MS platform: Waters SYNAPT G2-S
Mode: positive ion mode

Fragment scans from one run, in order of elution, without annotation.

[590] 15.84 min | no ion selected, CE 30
55.055	28
57.070	97
58.066	11
67.055	37
69.070	44
71.086	67
73.047	100
79.055	14
81.070	50
83.086	39
85.101	37
87.044	25
89.059	90
91.057	71
93.070	23
95.086	60
97.101	21
105.070	36
107.086	14
109.102	27
117.091	10
121.102	17
133.086	39
147.066	18
149.045	12
283.262	40
309.279	22
311.295	15

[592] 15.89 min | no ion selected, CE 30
55.055	29
57.070	100
58.066	11
67.055	39
69.070	47
71.086	69
73.047	72
79.054	16
81.070	55
83.086	43
85.101	40
87.045	26
89.060	89
91.057	51
93.070	24
95.086	61
97.102	22
100.113	10
105.070	36
107.086	15
109.102	32
121.102	18
133.086	39
135.117	10
147.066	13
283.263	31
309.278	24
311.295	15

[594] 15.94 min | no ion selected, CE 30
55.054	30
57.070	100
58.066	11
67.055	41
69.070	47
71.086	73
73.047	31
79.055	17
81.070	56
83.086	45
85.101	45
87.044	27
89.060	94
91.056	25
93.070	23
95.086	68
97.101	23
100.113	11
105.071	37
107.086	16
109.102	33
121.102	18
131.086	11
133.086	39
283.263	24
292.299	11
309.280	20
311.295	13

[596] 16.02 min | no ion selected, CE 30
55.055	31
57.070	100
58.066	11
67.055	44
69.070	50
71.086	72
73.047	53
79.055	17
81.070	58
83.086	43
85.101	44
87.045	26
89.060	92
91.057	40
93.070	26
95.086	71
97.102	25
105.071	36
107.086	17
109.102	34
121.102	19
131.086	10
133.086	35
135.117	11
283.262	16
292.299	11
309.279	11
311.294	11

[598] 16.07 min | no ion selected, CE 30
55.055	16
57.070	55
67.055	25
69.070	28
71.086	41
73.047	100
79.055	9
81.070	32
83.086	24
85.101	24
87.044	12
89.060	48
91.057	65
93.070	14
95.086	39
97.101	13
105.070	18
107.086	8
109.102	18
121.102	10
133.086	21
147.066	21
149.045	14
221.084	7
281.052	6
283.262	15
309.280	6
311.295	12

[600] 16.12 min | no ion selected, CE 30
55.054	31
57.070	100
67.055	43
69.070	50
71.086	75
73.047	74
79.054	18
81.070	59
83.086	49
85.101	43
87.044	23
89.060	79
91.057	50
93.070	25
95.086	69
97.101	25
105.070	32
107.086	15
109.101	32
121.102	20
131.086	10
133.086	34
135.117	12
147.066	16
149.045	11
283.263	41
309.279	16
311.295	31

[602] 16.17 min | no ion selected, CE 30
55.055	32
57.070	100
58.066	9
67.055	45
69.070	54
71.086	75
73.047	23
79.054	18
81.070	66
83.086	49
85.101	42
87.044	24
89.060	80
91.056	20
93.070	25
95.086	77
97.102	26
105.070	31
107.086	17
109.101	34
111.080	10
121.102	20
123.117	10
133.086	35
135.117	12
283.262	32
309.278	19
311.295	30

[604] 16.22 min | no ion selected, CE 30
55.055	33
57.070	100
58.066	8
67.055	51
69.070	62
71.086	72
73.047	21
79.055	19
81.070	66
83.086	54
85.101	42
87.044	21
89.059	77
91.056	18
93.070	29
95.086	81
97.101	27
105.071	30
107.086	16
109.101	35
111.081	9
121.102	23
123.117	11
133.086	31
135.117	12
283.263	17
309.280	17
311.294	23

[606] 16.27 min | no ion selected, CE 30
55.055	27
57.070	80
67.055	41
69.070	47
71.086	60
73.047	100
79.055	15
81.070	55
83.086	41
85.101	33
87.044	15
89.060	60
91.057	60
93.070	22
95.086	64
97.101	22
105.070	23
107.086	13
109.101	27
121.102	18
133.086	26
135.117	11
147.066	24
149.045	17
221.084	10
281.052	11
283.263	11
311.295	13

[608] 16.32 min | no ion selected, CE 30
55.055	37
57.070	100
67.055	53
69.070	62
71.086	79
73.047	92
79.055	19
81.070	76
83.086	53
85.101	43
87.044	19
89.060	73
91.057	57
93.070	32
95.086	87
97.101	25
105.071	28
107.086	18
109.101	38
121.102	24
123.117	11
133.086	31
135.117	13
147.066	25
149.045	17
221.084	14
281.052	12
311.294	12

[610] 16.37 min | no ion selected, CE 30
55.055	36
57.070	100
58.066	9
67.055	54
69.070	69
71.086	82
73.047	23
79.055	20
81.070	79
83.086	59
85.101	46
87.044	18
89.060	68
91.056	19
93.070	33
95.086	92
97.101	28
105.070	29
107.086	19
109.101	40
111.080	11
121.102	26
123.117	12
133.086	29
133.102	8
135.117	14
283.262	9
311.295	9

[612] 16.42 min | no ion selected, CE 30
55.055	35
57.070	100
67.055	52
69.070	66
71.086	79
73.047	19
79.054	20
81.070	81
83.086	56
85.101	42
87.044	17
89.060	61
91.056	17
93.070	31
95.086	94
96.090	7
97.101	29
105.070	26
107.086	20
109.101	40
111.080	11
119.086	7
121.102	25
123.117	12
133.086	28
135.117	15
283.263	10
311.294	15

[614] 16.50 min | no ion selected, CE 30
55.055	32
57.070	97
67.055	54
69.070	62
71.086	80
73.047	100
79.055	18
81.070	75
83.086	53
85.101	44
87.044	15
89.060	51
91.057	58
93.070	28
95.086	92
97.102	27
105.070	21
107.086	16
109.101	38
121.102	23
123.117	10
133.086	21
135.117	12
147.066	26
149.045	19
221.084	20
281.052	16
311.295	15

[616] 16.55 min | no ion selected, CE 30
55.055	38
57.070	93
67.055	59
69.070	74
71.086	78
73.047	22
79.055	22
81.070	87
83.086	58
85.101	44
87.044	11
89.060	43
91.056	15
93.070	35
95.086	100
96.090	7
97.065	7
97.101	30
105.070	19
107.086	19
109.101	42
111.080	12
111.117	6
121.102	29
123.117	11
133.086	19
135.117	16
311.295	8

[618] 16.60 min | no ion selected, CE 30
55.055	39
57.070	84
67.055	63
69.070	74
71.086	72
73.047	10
79.055	24
81.070	93
83.086	62
85.101	38
87.044	9
89.059	34
91.055	12
93.070	38
95.086	100
96.090	7
97.065	7
97.101	31
105.070	16
107.086	22
109.101	42
111.080	14
119.086	6
121.102	31
123.117	11
133.086	15
135.117	16
788.893	8

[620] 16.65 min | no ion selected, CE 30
55.055	36
57.070	88
58.066	8
67.055	59
69.070	69
71.086	76
73.047	26
79.055	21
81.070	87
83.086	60
85.101	44
87.044	9
89.060	33
91.056	16
93.070	34
95.086	100
97.101	30
105.070	16
107.086	20
109.101	39
111.080	13
121.102	27
123.117	11
133.086	14
135.117	15
536.612	9
788.894	23
789.897	14

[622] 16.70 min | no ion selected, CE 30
55.055	36
57.070	86
67.055	56
69.070	70
71.086	78
73.047	50
79.055	21
81.070	89
83.086	61
85.101	41
87.044	9
89.060	32
91.057	28
93.070	31
95.086	100
97.101	31
105.070	15
107.086	18
109.101	40
111.080	12
121.102	27
123.117	11
133.086	14
135.117	15
147.066	14
149.045	10
221.084	15
281.052	11

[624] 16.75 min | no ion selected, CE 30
55.055	36
57.070	84
67.055	57
69.070	75
71.086	77
73.047	13
79.054	21
81.070	87
82.074	6
83.086	64
85.101	41
87.044	8
89.060	31
91.056	10
93.070	33
95.086	100
96.090	7
97.065	7
97.101	31
105.070	14
107.086	20
109.101	39
111.080	13
111.117	6
121.102	29
123.117	11
133.086	13
135.117	16

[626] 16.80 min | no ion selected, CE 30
55.055	33
57.070	89
67.055	52
69.070	68
71.086	80
73.047	10
79.054	17
81.070	85
82.074	5
83.086	59
85.101	45
87.044	8
89.060	28
91.056	9
93.070	28
95.086	100
96.089	7
97.065	6
97.101	30
105.070	13
107.086	16
109.101	40
111.081	11
111.117	6
121.102	24
123.117	11
133.086	12
135.117	14

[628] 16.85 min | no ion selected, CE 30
55.055	30
57.070	77
67.055	54
69.070	66
71.086	74
73.047	26
79.055	17
81.070	84
83.086	57
85.101	42
89.059	18
91.057	13
93.070	29
95.086	100
96.089	6
97.101	28
105.070	11
107.086	16
109.101	38
111.080	9
121.102	23
123.117	10
133.086	8
135.117	13
147.066	7
149.045	6
221.084	10
281.052	6

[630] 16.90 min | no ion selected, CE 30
55.055	32
57.070	69
67.055	56
69.070	68
71.086	67
73.047	11
79.054	20
81.070	86
82.074	5
83.086	64
85.101	37
89.060	15
91.055	8
93.070	33
95.086	100
96.089	6
97.065	6
97.102	30
105.070	9
107.086	18
109.101	37
111.080	13
111.117	5
121.102	28
123.117	10
133.086	7
135.117	16
221.084	5

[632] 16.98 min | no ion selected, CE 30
55.021	33
57.036	72
67.014	50
69.028	64
71.043	92
73.003	7
79.007	18
81.021	100
82.024	5
83.036	54
85.050	37
89.006	16
91.001	7
93.014	25
95.029	92
96.032	6
97.007	6
97.043	29
105.007	8
107.022	14
109.036	38
111.014	9
111.050	5
121.029	23
123.043	12
133.006	6
135.036	12
137.050	5

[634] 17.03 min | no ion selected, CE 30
55.021	34
57.036	75
67.014	52
69.028	67
71.043	97
73.004	22
79.007	19
81.021	100
83.036	60
85.050	40
89.007	17
91.001	10
93.014	27
95.029	92
96.032	6
97.007	6
97.043	33
105.007	7
107.022	15
109.036	39
111.014	11
121.029	24
123.043	12
133.006	6
135.036	14
146.977	6
220.951	12
280.883	8

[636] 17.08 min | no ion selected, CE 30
55.021	33
57.036	72
67.014	49
69.028	64
71.043	89
73.004	10
79.007	18
81.021	100
82.024	5
83.036	57
85.050	38
89.007	18
91.001	7
93.014	26
95.029	93
96.032	6
97.007	5
97.043	31
105.007	7
107.022	14
109.036	39
111.014	10
111.050	5
121.029	23
123.043	13
133.006	7
135.036	12
220.951	4

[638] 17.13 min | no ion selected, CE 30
55.021	30
57.036	69
67.014	49
69.028	64
71.043	92
72.046	4
73.004	5
79.007	16
81.021	100
82.024	5
83.036	55
85.050	37
89.006	13
91.001	6
93.014	24
95.029	92
96.032	6
97.007	4
97.043	29
105.007	6
107.022	13
109.036	38
111.014	6
111.050	6
121.029	18
123.043	13
133.006	5
135.036	11

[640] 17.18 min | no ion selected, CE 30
55.021	31
57.036	67
67.014	49
69.028	63
71.043	92
73.004	10
79.007	17
81.021	100
82.024	5
83.036	57
85.050	38
89.007	10
91.001	6
93.014	25
95.029	90
96.032	6
97.007	5
97.043	31
105.007	5
107.022	14
109.035	36
111.014	8
111.050	5
121.029	21
123.043	11
135.036	12
220.951	7
280.883	5

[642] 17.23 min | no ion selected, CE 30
55.021	30
57.036	71
67.014	49
69.028	63
71.043	92
73.004	7
79.007	17
81.021	100
82.024	5
83.036	61
85.050	40
89.006	13
91.001	6
93.014	25
95.029	90
96.032	6
97.007	5
97.043	33
105.007	6
107.022	14
109.035	38
111.014	9
111.050	5
121.029	23
123.043	13
133.006	5
135.036	13
220.951	4

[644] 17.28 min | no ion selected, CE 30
55.021	30
57.036	74
67.014	47
69.028	58
71.043	100
72.046	5
73.004	5
79.007	15
81.021	97
82.024	5
83.036	57
85.050	43
89.006	12
91.001	6
93.014	21
95.029	92
96.032	6
97.007	4
97.043	31
105.007	6
107.022	12
109.036	40
111.014	7
111.050	5
121.029	18
123.043	12
133.006	5
135.036	11

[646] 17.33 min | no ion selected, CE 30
55.021	28
57.036	75
67.014	44
69.028	60
71.043	100
73.004	12
79.007	14
81.021	93
83.036	54
85.050	43
89.007	14
91.001	7
93.014	21
95.029	88
96.032	6
97.043	32
105.007	6
107.022	12
109.036	38
111.014	7
111.050	5
121.029	19
123.043	12
133.006	6
135.036	11
220.951	12
280.883	7
354.856	6

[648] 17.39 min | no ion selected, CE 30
55.021	33
57.036	69
67.014	48
69.028	71
71.043	88
73.004	7
79.007	17
81.021	100
82.024	5
83.036	64
85.050	37
89.006	15
91.001	6
93.014	26
95.029	94
96.032	6
97.007	4
97.043	37
105.007	7
107.022	14
109.036	42
111.014	7
111.050	7
121.029	23
123.043	13
133.006	6
135.036	13
220.951	6

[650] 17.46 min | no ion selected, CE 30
55.021	25
57.036	70
67.014	41
69.028	55
71.043	100
72.046	4
73.004	6
79.007	12
81.021	83
82.024	4
83.036	57
85.050	44
89.006	8
91.001	4
93.014	19
95.029	83
96.032	5
97.043	31
105.007	4
107.022	11
109.035	35
111.014	4
111.050	5
121.029	16
123.043	11
135.036	10
220.951	7
280.883	4

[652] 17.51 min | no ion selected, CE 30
55.021	28
57.036	74
67.014	44
69.028	59
71.043	100
72.046	5
73.004	7
79.007	14
81.021	93
82.024	4
83.036	59
85.050	44
89.007	14
91.001	5
93.014	20
95.029	89
96.032	6
97.043	33
105.007	6
107.022	12
109.036	39
111.014	6
111.050	6
121.029	19
123.043	13
133.006	6
135.036	11
220.951	7

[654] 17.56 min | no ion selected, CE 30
55.021	27
57.036	76
67.014	42
69.028	56
71.043	100
72.046	4
73.004	7
79.007	14
81.021	89
82.024	4
83.036	55
85.050	44
89.007	15
91.001	6
93.014	20
95.029	87
96.032	6
97.043	33
105.007	7
107.022	11
109.036	39
111.014	6
111.050	6
121.029	17
123.043	13
133.006	6
135.036	11
220.951	6

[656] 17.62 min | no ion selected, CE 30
55.021	26
57.036	78
67.014	42
69.028	55
71.043	100
73.004	9
79.007	13
81.021	87
83.036	55
85.050	45
89.006	17
91.001	7
93.014	19
95.029	83
96.032	6
97.043	32
105.007	7
107.022	11
109.036	39
111.014	6
111.050	6
121.029	18
123.043	13
133.006	7
135.036	11
220.951	15
280.883	8
354.856	7

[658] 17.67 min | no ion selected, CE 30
55.021	29
57.036	78
67.014	44
69.028	60
71.043	100
73.004	7
79.007	15
81.021	92
82.024	5
83.036	58
85.050	45
89.007	21
91.001	7
93.014	21
95.029	88
96.032	6
97.043	33
105.007	9
107.022	13
109.036	40
111.014	6
111.050	7
121.029	18
123.043	14
133.006	8
135.036	12
220.951	7
264.110	5

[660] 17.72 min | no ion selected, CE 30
55.021	26
57.036	76
67.014	39
69.028	55
71.043	100
73.004	7
79.007	12
81.021	84
83.036	56
85.050	45
89.007	15
91.001	5
93.014	19
95.029	83
96.032	5
97.043	33
105.007	7
107.022	11
109.036	37
111.014	5
111.050	7
121.029	17
123.043	13
133.006	6
135.036	10
220.951	12
280.883	6
354.856	7

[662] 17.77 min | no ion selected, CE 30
55.021	25
57.036	77
67.014	39
69.028	53
71.043	100
73.004	6
79.007	13
81.021	83
83.036	53
85.050	46
89.006	16
91.001	6
93.014	18
95.029	81
96.032	5
97.043	32
105.007	7
107.022	11
109.036	37
111.014	6
111.050	6
121.029	17
123.043	13
133.006	6
135.036	10
220.951	8
264.110	5
292.124	6

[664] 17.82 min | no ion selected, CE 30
55.021	29
57.036	77
67.014	44
69.028	58
71.043	100
73.004	9
79.007	13
81.021	89
83.036	56
85.050	45
89.006	21
91.001	7
93.014	21
95.029	86
97.043	34
105.007	9
107.022	12
109.036	40
111.014	7
111.050	7
121.029	19
123.043	14
133.006	9
135.036	12
220.951	15
264.110	6
280.883	7
354.857	7

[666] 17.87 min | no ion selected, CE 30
55.021	27
57.036	76
67.014	41
69.028	57
71.043	100
73.004	8
79.007	14
81.021	85
83.036	54
85.050	45
89.006	22
91.001	7
93.014	20
95.029	82
96.032	6
97.043	32
105.007	9
107.022	12
109.036	38
111.014	7
111.050	7
121.029	18
123.043	13
133.006	8
135.036	11
220.951	12
264.110	5
280.883	6

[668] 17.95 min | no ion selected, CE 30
55.021	27
57.036	79
67.014	42
69.028	59
71.043	100
73.004	8
79.007	15
81.021	88
83.036	58
85.050	46
89.007	23
91.001	8
93.014	22
95.029	86
97.043	35
105.007	10
107.022	13
109.036	40
111.014	7
111.050	7
121.029	20
123.043	15
133.006	9
135.036	12
220.951	18
264.110	7
280.883	8
354.856	8

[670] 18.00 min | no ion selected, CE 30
55.021	25
57.036	77
67.014	39
69.028	53
71.043	100
73.004	6
79.007	13
81.021	80
83.036	53
85.050	47
89.006	17
91.001	6
93.014	18
95.029	79
96.032	5
97.043	32
105.007	7
107.022	11
109.036	37
111.014	6
111.050	7
121.029	17
123.043	14
133.006	7
135.036	11
220.951	9
264.110	5
292.124	6

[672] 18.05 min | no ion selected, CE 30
55.021	25
57.036	75
67.014	40
69.028	52
71.043	100
73.004	6
79.007	13
81.021	83
83.036	52
85.050	46
89.006	19
91.001	6
93.014	19
95.029	80
97.043	32
105.007	8
107.022	12
109.036	37
111.014	7
111.050	7
121.029	19
123.043	13
133.006	8
135.036	11
220.951	14
280.883	6
294.926	5
354.856	6

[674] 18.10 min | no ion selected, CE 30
55.021	27
57.036	78
67.014	40
69.028	56
71.043	100
73.004	6
79.007	13
81.021	83
83.036	56
85.050	47
89.006	21
91.001	7
93.014	18
95.029	83
96.032	6
97.043	34
105.007	9
107.022	12
109.036	38
111.014	7
111.050	7
121.029	19
123.043	15
133.006	8
135.036	12
137.051	5
220.951	10
264.110	5

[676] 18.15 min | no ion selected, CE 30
55.021	24
57.036	76
67.014	38
69.028	52
71.043	100
73.004	6
79.007	11
81.021	81
83.036	52
85.050	46
89.007	19
91.001	6
93.014	18
95.029	79
96.032	5
97.043	32
105.007	9
107.022	11
109.036	36
111.014	7
111.050	7
121.029	19
123.043	14
133.006	7
135.036	11
137.051	5
220.951	12
294.926	5

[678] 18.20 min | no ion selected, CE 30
55.021	24
57.036	76
67.014	38
69.028	56
71.043	100
73.004	7
79.007	13
81.021	85
83.036	52
85.050	47
89.006	19
91.001	7
93.014	18
95.029	81
96.032	6
97.043	34
105.007	9
107.022	11
109.036	37
111.014	7
111.050	8
121.029	20
123.043	15
133.006	7
135.036	12
137.050	6
220.951	12
264.110	5

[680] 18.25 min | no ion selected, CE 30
55.021	21
57.036	71
67.014	34
69.028	48
71.043	100
72.046	5
73.004	5
79.007	10
81.021	73
83.036	47
85.050	45
89.006	15
91.001	4
93.014	15
95.029	72
96.032	5
97.043	30
105.007	7
107.022	9
109.036	35
111.014	6
111.050	7
121.029	16
123.043	13
133.006	5
135.036	10
137.050	5
220.951	7

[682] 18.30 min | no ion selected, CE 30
55.021	22
57.036	73
67.014	34
69.028	48
71.043	100
73.004	5
79.007	11
81.021	74
83.036	51
85.050	46
89.006	15
91.001	5
93.014	16
95.029	74
96.032	5
97.043	31
105.007	7
107.022	10
109.036	36
111.014	7
111.050	7
121.029	17
123.043	14
133.006	6
135.036	10
137.051	5
220.951	9
294.926	4

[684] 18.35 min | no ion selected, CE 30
55.021	22
57.036	72
67.014	34
69.028	48
71.043	100
72.046	5
73.003	5
79.007	10
81.021	76
83.036	50
85.050	48
89.007	16
91.001	5
93.014	15
95.029	74
96.032	5
97.043	31
105.007	7
107.022	9
109.036	36
111.014	6
111.050	8
121.029	16
123.043	14
133.006	5
135.036	10
137.050	5
220.951	8

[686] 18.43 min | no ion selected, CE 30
55.021	22
57.036	73
67.014	36
69.028	51
71.043	100
73.004	6
79.007	11
81.021	77
83.036	53
85.050	48
89.006	16
91.001	6
93.014	16
95.029	79
96.032	5
97.043	32
105.007	7
107.022	10
109.036	37
111.014	6
111.050	8
121.029	18
123.043	15
133.006	6
135.036	11
137.051	5
220.951	8
264.110	5

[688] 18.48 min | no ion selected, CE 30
55.021	19
57.036	70
67.014	31
69.028	46
71.043	100
72.046	5
73.003	4
79.007	9
81.021	71
83.036	47
85.050	49
89.006	13
93.014	14
95.029	73
96.032	5
97.043	30
99.058	4
105.007	7
107.022	9
109.036	35
111.014	5
111.050	7
121.029	15
123.043	14
133.006	5
135.036	10
137.050	5
220.951	6

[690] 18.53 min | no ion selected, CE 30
55.021	20
57.036	72
67.014	33
69.028	46
71.043	100
72.046	5
73.004	5
79.007	10
81.021	75
83.036	50
85.050	50
89.006	14
93.014	14
95.029	76
96.032	5
97.043	32
105.007	7
107.022	9
109.036	36
111.014	5
111.050	8
121.029	16
123.043	15
133.006	6
135.036	10
137.050	5
220.951	6
264.110	5
